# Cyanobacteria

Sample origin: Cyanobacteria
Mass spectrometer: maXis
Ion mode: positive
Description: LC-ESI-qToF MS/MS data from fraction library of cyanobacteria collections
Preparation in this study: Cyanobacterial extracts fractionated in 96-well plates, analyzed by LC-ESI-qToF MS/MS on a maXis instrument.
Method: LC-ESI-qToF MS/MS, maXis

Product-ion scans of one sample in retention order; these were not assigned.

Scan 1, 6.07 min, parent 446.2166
107.9658 (377), 131.0835 (417), 133.0643 (362), 147.9066 (425), 161.0986 (818), 165.0559 (346), 169.0326 (315), 176.1070 (323), 177.1147 (401), 197.1314 (338), 207.0701 (315), 235.0794 (323), 245.1262 (480), 251.0602 (409), 269.1869 (338), 271.1202 (354), 272.9223 (323), 289.2031 (315), 332.8066 (377), 361.2634 (346), 366.4072 (417), 370.8895 (362), 387.6832 (511), 389.1109 (346), 397.1807 (401), 397.9585 (323), 401.1703 (905), 402.1676 (354), 410.1316 (393), 410.2664 (999), 411.2682 (991), 416.4027 (488), 421.1864 (346), 425.1719 (385), 427.2173 (377), 439.2558 (338)

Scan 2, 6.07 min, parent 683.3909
158.9638 (656), 189.1658 (611), 217.1213 (686), 226.9666 (626), 229.1577 (641), 250.1749 (686), 266.1815 (880), 271.1581 (716), 285.1525 (999), 309.1945 (552), 318.8719 (611), 326.6737 (611), 368.2038 (596), 409.2011 (671), 419.1871 (626), 424.1512 (507), 428.2511 (522), 429.1783 (566), 432.0197 (805), 432.1520 (566), 434.2688 (582), 489.7751 (730), 496.9896 (596), 499.0104 (790), 522.2009 (656), 529.2191 (566), 529.9290 (552), 548.2969 (730), 557.7877 (566), 590.7798 (850), 595.4085 (701), 645.8568 (656), 662.1792 (686), 679.4781 (537), 680.0956 (566), 680.5057 (537)

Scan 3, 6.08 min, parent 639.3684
171.0986 (657), 245.1387 (506), 246.1399 (544), 359.2311 (493), 371.1666 (999), 395.1406 (493), 443.9148 (480), 469.2280 (468), 486.8714 (518), 491.0664 (442), 492.2491 (910), 507.1974 (480), 537.1971 (455), 540.2320 (442), 549.6725 (683), 552.1811 (455), 552.2419 (506), 553.2292 (442), 556.2385 (544), 557.1401 (556), 560.1271 (468), 563.0897 (442), 565.2589 (518), 577.2792 (531), 577.6857 (721), 579.2366 (506), 580.2305 (556), 593.1185 (493), 595.2531 (569), 598.2723 (455), 599.3486 (632), 610.2435 (442), 616.8296 (632), 623.2621 (556), 637.2368 (468), 637.4327 (493)

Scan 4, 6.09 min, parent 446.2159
133.1009 (510), 161.0918 (659), 161.1391 (510), 182.1936 (468), 191.0620 (510), 241.1260 (489), 242.0045 (595), 247.1369 (468), 260.7157 (468), 263.0507 (468), 268.0191 (478), 275.3011 (510), 286.1649 (436), 293.3264 (489), 298.1109 (468), 300.6764 (489), 336.8524 (606), 339.2968 (457), 361.1762 (489), 370.0849 (521), 383.1602 (500), 389.1264 (553), 401.1691 (829), 402.1762 (521), 410.2634 (999), 411.3027 (446), 413.2529 (446), 420.1775 (542), 427.2272 (616), 434.3266 (457), 436.0330 (446), 437.1747 (446), 439.1847 (468), 443.2640 (585), 443.2940 (755), 444.3046 (457)

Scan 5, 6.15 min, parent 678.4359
122.1449 (719), 136.0609 (753), 160.1252 (929), 177.1284 (894), 201.1052 (999), 203.1481 (771), 213.1077 (806), 226.9456 (666), 239.0969 (736), 243.1298 (666), 247.2079 (806), 259.1436 (947), 281.1238 (806), 291.2339 (649), 307.1891 (789), 309.1981 (701), 315.2890 (684), 328.9908 (701), 344.8811 (736), 349.2487 (736), 359.2160 (666), 371.1655 (999), 385.1675 (876), 407.8535 (753), 428.2429 (649), 499.3572 (666), 546.1553 (684), 546.7834 (684), 556.7221 (789), 562.1921 (789), 580.6553 (789), 614.2324 (789), 643.2906 (649), 647.9119 (842), 656.2466 (666), 674.3994 (753)

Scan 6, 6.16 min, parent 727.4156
140.0618 (507), 165.1272 (346), 178.1144 (361), 218.1221 (407), 226.9488 (999), 241.0794 (369), 269.9511 (361), 303.1313 (346), 319.1202 (330), 333.1564 (369), 333.2055 (377), 337.2393 (392), 373.2883 (384), 375.2288 (384), 379.2295 (377), 428.8354 (361), 432.0396 (330), 435.2349 (330), 446.9929 (477), 454.2807 (346), 463.2521 (338), 466.1326 (384), 529.2365 (415), 557.3788 (377), 579.1159 (353), 601.3225 (330), 637.6929 (361), 641.1705 (338), 641.3519 (577), 644.2281 (361), 647.2524 (338), 662.5776 (361), 685.5081 (361), 685.7582 (369), 705.5790 (369), 720.8810 (353)

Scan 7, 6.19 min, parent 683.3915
134.0900 (483), 156.0770 (636), 170.0897 (516), 184.1139 (505), 204.0367 (516), 251.9026 (593), 272.1728 (472), 279.1016 (483), 287.1590 (549), 312.0247 (702), 321.2143 (593), 347.1611 (516), 370.7664 (658), 371.1652 (999), 371.2187 (593), 372.1528 (483), 384.0858 (582), 389.1692 (966), 427.3984 (648), 429.2358 (538), 520.8185 (472), 541.8681 (516), 548.4453 (505), 557.2850 (790), 565.4899 (658), 576.9007 (494), 582.2430 (593), 587.1805 (571), 590.5565 (472), 591.4612 (483), 597.3175 (516), 605.0179 (505), 662.4446 (516), 672.8374 (538), 679.4719 (603), 681.0499 (516)

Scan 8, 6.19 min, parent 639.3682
107.9698 (720), 135.9795 (646), 155.0756 (779), 186.0959 (705), 187.0801 (588), 193.1168 (602), 199.0920 (646), 199.1145 (573), 241.1196 (661), 248.9641 (735), 259.1176 (881), 269.1376 (720), 287.1473 (999), 295.2243 (558), 331.1924 (749), 361.2061 (602), 364.1587 (676), 419.2371 (558), 439.1384 (764), 439.1884 (661), 455.9622 (558), 458.9845 (823), 465.4498 (558), 490.5058 (661), 495.0120 (573), 506.6948 (691), 553.2938 (999), 554.2720 (558), 559.3400 (676), 564.6573 (617), 564.9505 (661), 595.2474 (705), 596.1995 (558), 609.3925 (676), 620.4670 (676), 637.0400 (558)

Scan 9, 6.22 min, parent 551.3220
127.0340 (999), 142.9456 (607), 143.0669 (607), 154.9965 (702), 155.0758 (716), 157.0774 (553), 165.1122 (526), 171.0621 (486), 186.0907 (513), 195.0079 (513), 199.1007 (500), 200.1665 (540), 213.1077 (486), 215.0850 (500), 248.9236 (540), 263.1218 (607), 276.2763 (500), 317.2569 (553), 345.0067 (567), 350.2387 (526), 425.2105 (500), 427.3372 (513), 429.9496 (729), 440.0569 (553), 459.2922 (634), 460.0816 (553), 469.1632 (540), 493.7382 (553), 512.2252 (553), 513.8074 (621), 532.3783 (526), 547.7797 (526), 547.9707 (500), 548.5282 (634), 549.2060 (500), 549.3506 (513)

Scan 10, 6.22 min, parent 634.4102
133.0918 (271), 164.1112 (300), 179.1361 (307), 195.0690 (378), 215.0879 (485), 279.1584 (264), 287.0039 (285), 288.9210 (371), 291.2290 (293), 294.8726 (278), 297.0399 (342), 299.1084 (321), 317.3456 (285), 320.2345 (285), 324.2072 (300), 335.2509 (278), 338.2530 (271), 353.1462 (278), 364.1635 (264), 365.3108 (264), 375.2101 (285), 381.1899 (264), 411.7534 (335), 420.2901 (271), 453.1750 (378), 464.9438 (307), 472.3716 (271), 474.9402 (357), 514.8049 (285), 553.0606 (321), 553.3227 (435), 576.8202 (364), 617.4277 (999), 620.4233 (364), 631.3822 (314), 631.4372 (293)

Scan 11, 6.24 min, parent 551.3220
115.9544 (269), 127.0343 (289), 133.0161 (276), 147.1015 (282), 152.1063 (269), 155.0660 (269), 171.0660 (289), 186.0882 (468), 197.8531 (296), 199.0917 (772), 215.0910 (282), 232.0865 (269), 243.1393 (372), 268.9586 (303), 279.2351 (296), 287.1504 (386), 332.1173 (276), 359.0805 (282), 377.0863 (338), 380.1844 (372), 394.8560 (379), 403.0808 (324), 405.9027 (296), 425.2115 (282), 426.2152 (269), 440.7172 (289), 444.3009 (282), 447.8106 (269), 465.2462 (999), 466.2566 (276), 476.8465 (269), 486.8595 (296), 501.5347 (372), 503.8773 (276), 522.6379 (289), 531.3689 (344)

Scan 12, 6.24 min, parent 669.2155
135.0854 (269), 158.9714 (193), 179.1096 (226), 273.0737 (245), 347.1396 (193), 359.2238 (358), 388.1734 (193), 421.1763 (217), 451.1820 (226), 454.1206 (198), 483.2565 (212), 483.3352 (198), 484.6707 (198), 486.5039 (245), 501.2004 (226), 504.2277 (254), 507.2267 (226), 508.2156 (193), 511.2386 (207), 518.1793 (273), 526.1244 (264), 533.2209 (306), 539.2330 (236), 542.3067 (240), 547.0351 (207), 554.2449 (471), 563.2196 (207), 567.2356 (292), 568.2281 (217), 579.2308 (207), 582.2541 (999), 583.2498 (646), 584.0849 (198), 595.2404 (198), 667.2418 (386), 667.3520 (203)

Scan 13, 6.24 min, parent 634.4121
121.0652 (831), 133.0857 (573), 143.0909 (550), 185.0363 (662), 188.0672 (427), 188.9252 (584), 226.9668 (460), 227.1257 (999), 238.9771 (404), 247.2091 (517), 281.1107 (539), 281.1440 (449), 312.1801 (427), 319.2286 (573), 320.2561 (483), 331.1786 (629), 371.1619 (797), 439.2560 (404), 465.2189 (505), 519.1359 (528), 523.3389 (393), 529.3797 (584), 541.0653 (471), 569.1174 (427), 582.1577 (595), 587.1239 (415), 618.4340 (292)

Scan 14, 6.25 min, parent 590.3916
86.9070 (297), 125.1303 (347), 127.0388 (363), 133.0942 (297), 139.0957 (396), 177.1091 (396), 220.1318 (454), 232.0986 (338), 247.2122 (669), 253.1492 (305), 277.7870 (446), 278.0558 (421), 280.2537 (396), 315.1833 (355), 359.2276 (446), 371.0201 (305), 381.2873 (470), 389.2485 (297), 393.1929 (297), 412.1698 (289), 447.2463 (256), 452.7560 (479), 452.8322 (429), 461.2994 (330), 508.2784 (355), 509.2741 (405), 522.7062 (371), 529.3298 (380), 533.6469 (388), 547.5333 (314), 556.7084 (297), 558.8141 (363), 573.4053 (999), 574.4028 (347), 582.5083 (355)

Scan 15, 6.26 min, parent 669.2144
97.0814 (60), 371.1616 (105), 495.2415 (76), 504.2362 (65), 505.2168 (84), 506.2361 (63), 511.2432 (67), 518.1874 (59), 533.2204 (101), 534.2200 (60), 535.2034 (61), 537.2543 (116), 538.2128 (63), 538.2504 (68), 539.2242 (199), 540.2322 (107), 541.2339 (77), 549.3085 (60), 551.2168 (95), 553.2408 (426), 554.2524 (167), 555.2555 (232), 564.2349 (79), 565.2485 (228), 566.2559 (83), 567.2254 (539), 568.2205 (259), 580.2360 (87), 582.2496 (999), 583.2527 (560), 584.2463 (91), 595.2139 (93), 609.2319 (64), 610.2386 (90), 619.9177 (60), 667.2333 (135)

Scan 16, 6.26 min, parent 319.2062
145.1551 (903), 155.0833 (999), 157.0998 (884), 170.0899 (692), 189.1631 (672), 194.0225 (711), 195.1190 (711), 209.1373 (980), 209.9295 (788), 275.0767 (788), 301.2191 (692), 317.2224 (826)

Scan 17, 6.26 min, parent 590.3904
101.1151 (216), 131.0767 (216), 133.0876 (313), 135.0783 (193), 135.1200 (230), 171.0639 (244), 229.1185 (175), 230.1952 (180), 232.0954 (184), 243.1233 (189), 247.2093 (313), 248.2081 (175), 291.2339 (180), 335.2581 (184), 339.8654 (193), 343.1387 (212), 381.2520 (216), 391.8598 (180), 398.8879 (253), 409.3138 (262), 432.3464 (239), 447.2609 (249), 483.1642 (207), 489.7485 (235), 501.7750 (207), 502.3636 (180), 507.2421 (180), 509.2827 (180), 548.1617 (244), 551.2320 (180), 558.4843 (203), 561.1119 (193), 571.0319 (262), 573.3932 (999), 588.4125 (203), 588.5372 (253)

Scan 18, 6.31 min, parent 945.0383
238.0397 (35), 447.0681 (618), 448.0713 (166), 449.0646 (477), 450.0687 (117), 451.0611 (99), 483.0455 (676), 484.0464 (156), 485.0416 (999), 486.0435 (268), 487.0396 (275), 488.0399 (44), 489.0350 (47)

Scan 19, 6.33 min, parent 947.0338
101.0189 (45), 109.0624 (48), 145.8367 (47), 167.2105 (41), 188.0568 (45), 235.2011 (46), 237.9961 (40), 241.0763 (45), 273.1520 (44), 316.1231 (44), 333.2419 (42), 345.1948 (47), 353.1378 (46), 364.7589 (44), 389.1103 (70), 390.1277 (47), 425.0827 (59), 437.9963 (51), 447.0668 (883), 448.0732 (190), 449.0635 (791), 450.0668 (96), 451.0616 (183), 477.1802 (53), 480.2370 (46), 482.7262 (43), 483.0433 (999), 484.0449 (315), 484.9849 (48), 485.0419 (912), 486.0417 (461), 487.0424 (360), 488.0373 (207), 489.0406 (103), 857.3519 (41), 944.0042 (45)

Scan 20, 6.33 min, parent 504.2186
113.0578 (238), 123.0858 (259), 160.0821 (259), 164.1086 (238), 171.0641 (508), 184.0625 (233), 192.1022 (999), 193.1140 (228), 197.0333 (254), 199.0908 (274), 214.0730 (269), 216.0928 (249), 221.1394 (274), 243.1232 (362), 252.2406 (238), 259.1187 (254), 295.9018 (233), 297.9594 (264), 316.2257 (254), 335.1411 (264), 359.2051 (378), 362.1864 (249), 378.1297 (243), 381.1953 (440), 417.1740 (280), 421.2151 (362), 434.2384 (238), 436.2695 (233), 439.1592 (249), 444.2262 (238), 448.3041 (549), 470.2896 (383), 485.3473 (476), 486.3525 (326), 501.2707 (249), 502.3819 (316)

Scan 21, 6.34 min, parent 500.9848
121.0649 (494), 176.9979 (450), 210.1175 (483), 236.1497 (615), 237.1492 (801), 247.2029 (417), 252.1995 (472), 252.2312 (538), 254.9822 (516), 257.0744 (494), 266.0804 (428), 316.1231 (395), 323.7123 (593), 359.2033 (406), 361.1985 (428), 387.1028 (395), 387.1851 (439), 395.1479 (406), 406.1585 (417), 411.2038 (439), 415.1927 (461), 425.6761 (439), 426.2471 (571), 431.1493 (417), 433.1946 (461), 444.2239 (582), 451.1840 (439), 457.3146 (395), 485.3439 (845), 486.3521 (417), 497.1352 (505), 498.3563 (395), 498.4629 (417), 499.0199 (999), 499.3831 (417), 499.4187 (395)

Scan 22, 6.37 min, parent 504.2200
104.1108 (291), 123.0660 (263), 141.0553 (297), 149.0436 (285), 164.1106 (999), 171.0622 (497), 197.1061 (280), 207.1645 (291), 210.1111 (434), 228.9015 (263), 240.2427 (440), 267.7030 (371), 285.0380 (280), 287.1507 (263), 337.3053 (320), 365.9537 (297), 386.3438 (348), 392.9003 (268), 393.1765 (291), 397.1857 (365), 402.3293 (308), 409.3497 (314), 416.4713 (303), 420.1878 (434), 422.4133 (285), 437.1764 (263), 437.2929 (280), 438.2058 (285), 440.7374 (331), 444.2260 (371), 446.2336 (257), 481.7563 (263), 482.1014 (268), 485.3318 (291), 502.3573 (605), 502.4134 (291)

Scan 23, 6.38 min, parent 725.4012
128.9525 (129), 160.0847 (112), 221.1573 (118), 289.1622 (129), 295.1629 (115), 297.2386 (126), 312.1725 (118), 343.1901 (109), 376.2514 (144), 385.1711 (132), 422.1974 (126), 448.4250 (112), 450.1124 (109), 451.2065 (109), 461.2345 (135), 467.3325 (112), 483.0370 (135), 483.2164 (135), 503.6845 (129), 504.2591 (138), 521.1617 (123), 522.7554 (123), 547.7560 (129), 549.2578 (109), 553.2989 (112), 557.9432 (120), 564.7568 (115), 585.1860 (120), 596.1949 (144), 612.3623 (999), 613.3747 (173), 614.3945 (185), 626.8192 (118), 646.2305 (182), 697.7404 (132), 716.7197 (112)

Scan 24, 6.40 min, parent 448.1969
87.0517 (362), 123.0550 (221), 152.1037 (270), 165.0201 (292), 166.0036 (216), 173.1272 (259), 196.0960 (308), 198.0433 (292), 213.0756 (292), 224.1390 (275), 226.9576 (248), 233.0484 (259), 286.7746 (297), 301.1460 (275), 309.3029 (232), 322.8718 (254), 335.1635 (259), 336.1637 (275), 356.2309 (265), 358.1115 (297), 359.1140 (238), 384.1447 (243), 385.1596 (259), 386.8527 (227), 397.3035 (232), 401.1778 (378), 402.8367 (259), 408.2916 (216), 413.9532 (221), 415.0553 (286), 421.2330 (232), 427.4317 (221), 436.7149 (243), 444.4682 (216), 446.2439 (999), 446.2894 (324)

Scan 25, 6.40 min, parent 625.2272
107.9637 (138), 142.9384 (144), 163.0929 (134), 188.9852 (154), 200.9390 (131), 211.0671 (144), 289.1737 (134), 293.2207 (167), 303.8806 (160), 321.1611 (154), 437.2016 (141), 451.1562 (141), 460.2693 (138), 463.1859 (154), 477.2274 (216), 478.1985 (167), 478.2322 (138), 482.2196 (151), 483.4004 (154), 495.1941 (131), 513.2210 (193), 515.1345 (147), 523.2290 (131), 533.2142 (200), 537.2454 (177), 538.2676 (167), 548.2436 (157), 549.2441 (131), 550.2324 (138), 551.2377 (308), 552.2276 (134), 566.2517 (999), 567.2485 (302), 568.2300 (147), 606.5615 (160), 608.3127 (138)

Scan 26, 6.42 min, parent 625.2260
187.1128 (175), 189.0288 (191), 189.0780 (196), 226.9694 (191), 239.0874 (175), 241.1040 (270), 269.9545 (287), 279.1382 (196), 282.9116 (179), 289.1757 (183), 296.3094 (200), 302.8924 (183), 331.1889 (187), 333.0204 (270), 386.1716 (200), 422.2545 (166), 431.1922 (212), 449.2319 (225), 463.7554 (175), 477.2308 (191), 479.2137 (291), 480.2097 (329), 486.8650 (171), 537.2115 (191), 545.2527 (179), 548.2531 (246), 550.2693 (191), 558.0136 (183), 563.2773 (179), 566.2482 (999), 566.3281 (183), 567.2515 (366), 579.7869 (179), 605.4587 (183), 608.2667 (337), 623.3571 (183)

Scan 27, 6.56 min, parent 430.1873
117.0671 (650), 131.0857 (599), 135.0529 (749), 135.0829 (650), 151.0696 (633), 152.9517 (650), 158.0616 (999), 158.9637 (799), 159.1344 (716), 162.0899 (799), 165.0865 (749), 170.0224 (799), 211.0613 (666), 216.0814 (599), 225.1502 (733), 226.9576 (699), 278.1152 (650), 284.1618 (599), 299.2081 (699), 300.1556 (966), 303.1941 (633), 315.1511 (832), 319.1755 (599), 324.3325 (866), 352.2379 (766), 378.2036 (816), 387.1659 (749), 389.2206 (866), 392.1040 (616), 394.2333 (433), 401.1887 (866), 411.3294 (633), 427.2894 (650), 427.4194 (733), 428.3910 (583)

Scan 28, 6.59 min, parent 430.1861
84.0639 (219), 129.1266 (305), 135.0806 (235), 137.0492 (283), 154.0538 (246), 158.9612 (208), 179.0001 (214), 186.0635 (214), 187.1210 (246), 189.9905 (262), 193.1252 (224), 200.0678 (256), 226.9544 (491), 261.8802 (246), 267.1725 (214), 271.1626 (246), 278.1251 (246), 286.0974 (219), 295.1219 (230), 298.9395 (230), 319.1917 (251), 320.6689 (251), 331.1582 (230), 361.1345 (230), 363.2290 (278), 365.1623 (214), 390.9540 (278), 391.2767 (219), 393.2555 (315), 394.2325 (999), 426.2445 (214), 427.1029 (278), 427.2076 (246), 427.2798 (235), 427.4234 (219), 428.2436 (262)

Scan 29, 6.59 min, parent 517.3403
95.0682 (473), 140.0713 (500), 146.0604 (513), 147.0796 (710), 200.2001 (460), 226.9485 (473), 250.0834 (631), 277.2827 (591), 288.1884 (631), 310.9045 (526), 355.2173 (723), 379.1369 (513), 383.0921 (671), 397.1685 (473), 407.1903 (579), 453.9164 (460), 454.0182 (671), 476.0118 (500), 484.3896 (526), 494.7467 (526), 504.2162 (487), 513.2344 (539), 515.3060 (999)

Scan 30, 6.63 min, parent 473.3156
139.0251 (779), 144.0899 (677), 183.1054 (880), 209.1314 (677), 215.0527 (745), 257.1066 (593), 271.1790 (745), 277.2330 (609), 308.9844 (609), 330.8451 (627), 340.1882 (609), 341.2977 (847), 342.0960 (999), 353.1261 (491), 355.9979 (677), 378.2268 (695), 379.2222 (644), 398.2679 (660), 410.1757 (695), 419.2664 (813), 421.7028 (627), 427.3329 (711), 440.3657 (830), 442.2722 (593), 451.1307 (609), 452.0781 (847), 455.3338 (644), 470.2802 (745), 470.3924 (660), 470.7291 (660)

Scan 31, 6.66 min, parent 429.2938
116.0870 (477), 133.0985 (568), 135.0827 (568), 140.0665 (443), 145.1069 (477), 155.0112 (613), 158.9710 (602), 162.9758 (420), 205.1639 (500), 226.9467 (431), 258.1125 (465), 298.1552 (511), 300.9349 (568), 305.1118 (522), 309.3270 (465), 311.2868 (431), 312.1336 (443), 329.1346 (545), 331.2140 (557), 335.1191 (443), 349.8956 (557), 360.6804 (591), 366.9172 (579), 386.1785 (465), 387.1789 (465), 388.1371 (557), 391.2527 (420), 396.2009 (488), 398.2437 (420), 401.8900 (522), 415.3345 (511), 416.4588 (591), 426.2509 (999), 427.2600 (511), 427.3172 (545), 427.7727 (500)

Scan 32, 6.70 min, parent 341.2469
95.9708 (620), 106.0847 (930), 133.0666 (930), 135.1131 (741), 162.9761 (637), 186.1342 (689), 208.1053 (775), 214.2540 (758), 227.0716 (637), 235.1283 (706), 235.2443 (792), 243.2178 (706), 253.1649 (775), 263.1284 (792), 269.9385 (723), 271.1673 (878), 272.1699 (637), 273.1788 (620), 275.0901 (999), 278.1519 (706), 283.1530 (672), 283.2659 (878), 299.2289 (620), 300.1282 (947), 317.1755 (689), 323.6914 (930), 326.3232 (861), 327.3000 (637), 339.0881 (654)

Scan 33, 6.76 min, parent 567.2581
143.0859 (64), 201.0656 (80), 203.0318 (69), 221.0331 (71), 270.3174 (82), 311.0590 (73), 320.1703 (80), 328.2402 (66), 331.1891 (69), 338.0552 (79), 341.0147 (77), 388.1808 (68), 401.7430 (108), 407.0017 (75), 414.0423 (64), 421.2377 (49), 422.2466 (73), 422.8726 (73), 424.9009 (66), 424.9994 (69), 431.9533 (93), 437.8885 (66), 464.1758 (77), 468.3401 (71), 479.2506 (80), 494.2719 (57), 498.1347 (73), 501.2890 (73), 522.8422 (77), 523.3519 (86), 538.2722 (71), 553.8751 (73), 564.4261 (88), 565.1072 (68), 565.1498 (75), 565.3679 (999)

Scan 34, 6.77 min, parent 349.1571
145.1046 (554), 163.1462 (517), 167.0768 (505), 191.1472 (493), 215.9847 (554), 220.1374 (530), 226.1845 (481), 230.9264 (505), 237.0240 (445), 244.0926 (577), 250.1073 (710), 255.1508 (469), 261.1785 (457), 265.1432 (481), 266.0903 (530), 270.3174 (999), 271.1675 (421), 272.8793 (445), 275.1014 (421), 283.1547 (554), 294.0220 (674), 298.2139 (554), 301.2115 (554), 303.7521 (577), 317.2499 (469), 330.2154 (433), 347.2191 (337)

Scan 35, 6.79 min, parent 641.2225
156.0836 (348), 195.0633 (282), 224.0495 (383), 264.0263 (290), 306.2233 (304), 317.2061 (282), 337.2286 (290), 342.2174 (311), 353.8981 (297), 357.2155 (355), 382.0721 (304), 407.2183 (282), 413.2608 (282), 437.2296 (391), 438.2314 (297), 449.2684 (297), 467.1964 (355), 480.2417 (290), 497.7170 (362), 505.2182 (311), 508.2570 (449), 535.2308 (441), 536.2258 (318), 539.2182 (311), 547.1832 (297), 551.2023 (304), 553.2437 (970), 554.2509 (673), 564.2225 (369), 565.2521 (601), 566.2598 (304), 570.3707 (348), 582.2459 (521), 595.2532 (326), 639.2856 (500), 639.3972 (999)

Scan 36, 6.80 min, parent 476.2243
111.0374 (451), 150.9911 (471), 156.0859 (576), 162.0940 (432), 163.0735 (442), 172.0941 (403), 177.1117 (403), 191.1717 (509), 194.9991 (413), 211.0870 (423), 218.1984 (394), 227.0795 (461), 231.0968 (394), 232.1038 (461), 250.1787 (999), 278.7125 (413), 279.1945 (432), 280.0431 (413), 290.2424 (413), 301.1075 (432), 303.7968 (461), 326.2559 (490), 351.2108 (538), 373.2151 (500), 388.2390 (403), 396.1096 (500), 408.1300 (538), 415.0384 (471), 420.2693 (442), 423.4901 (663), 432.8133 (432), 438.0419 (403), 452.1071 (432), 473.3496 (442), 474.4199 (913), 474.5259 (509)

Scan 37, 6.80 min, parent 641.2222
147.0456 (593), 173.0877 (500), 184.0705 (523), 191.0562 (593), 194.0027 (569), 208.0417 (558), 226.9531 (581), 254.1310 (523), 261.1171 (558), 295.2241 (523), 311.1111 (500), 314.0704 (500), 316.1902 (569), 341.2494 (488), 449.2206 (581), 463.2040 (883), 466.2322 (790), 483.2158 (511), 493.2170 (523), 502.2244 (999), 509.2665 (569), 510.2602 (511), 512.2377 (674), 517.2316 (929), 535.2252 (894), 553.2465 (720), 554.2459 (534), 564.2646 (813), 577.2470 (558), 578.2587 (848), 582.2563 (720), 583.2542 (523), 592.2888 (558), 609.2316 (651), 623.2408 (779), 639.4146 (546)

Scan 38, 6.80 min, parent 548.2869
117.9644 (129), 126.9891 (134), 134.9532 (104), 136.0328 (132), 137.1003 (106), 138.0507 (117), 176.0729 (251), 184.0759 (119), 194.0783 (642), 195.0797 (218), 225.1647 (106), 227.1071 (137), 233.1057 (109), 252.1181 (231), 265.7784 (127), 281.1032 (165), 308.1497 (999), 309.1479 (119), 310.8163 (109), 318.3419 (152), 324.1396 (193), 344.2181 (532), 345.2188 (106), 357.3204 (140), 362.2319 (175), 380.1695 (294), 445.4834 (129), 458.2902 (352), 459.2916 (200), 476.2989 (487), 477.2976 (190), 478.3066 (205), 484.2269 (140), 488.9903 (117), 491.0125 (106), 509.4937 (106)

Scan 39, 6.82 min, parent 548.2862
62.0853 (90), 69.9542 (86), 113.0197 (82), 126.0913 (101), 151.1452 (95), 176.0754 (126), 194.0795 (635), 195.0813 (102), 207.0984 (88), 207.1814 (166), 209.0851 (90), 225.1140 (117), 247.1678 (123), 252.1238 (207), 282.1052 (93), 308.1474 (950), 309.1510 (242), 310.1612 (84), 316.2263 (82), 322.1243 (86), 324.1414 (297), 325.1542 (187), 334.9081 (97), 344.2189 (999), 345.2211 (273), 362.2300 (119), 380.1667 (739), 381.1750 (298), 458.2863 (348), 459.2933 (143), 476.2986 (737), 477.3034 (377), 526.9998 (86), 530.2972 (256), 531.2986 (101), 532.3176 (124)

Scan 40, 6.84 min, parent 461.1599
170.1546 (42), 194.0915 (39), 225.1679 (33), 316.1904 (32), 337.1626 (33), 356.1169 (999), 357.1195 (318), 358.1173 (138), 364.2004 (38), 364.2878 (35), 414.7103 (37), 422.2012 (31), 437.2095 (34), 458.2344 (31)
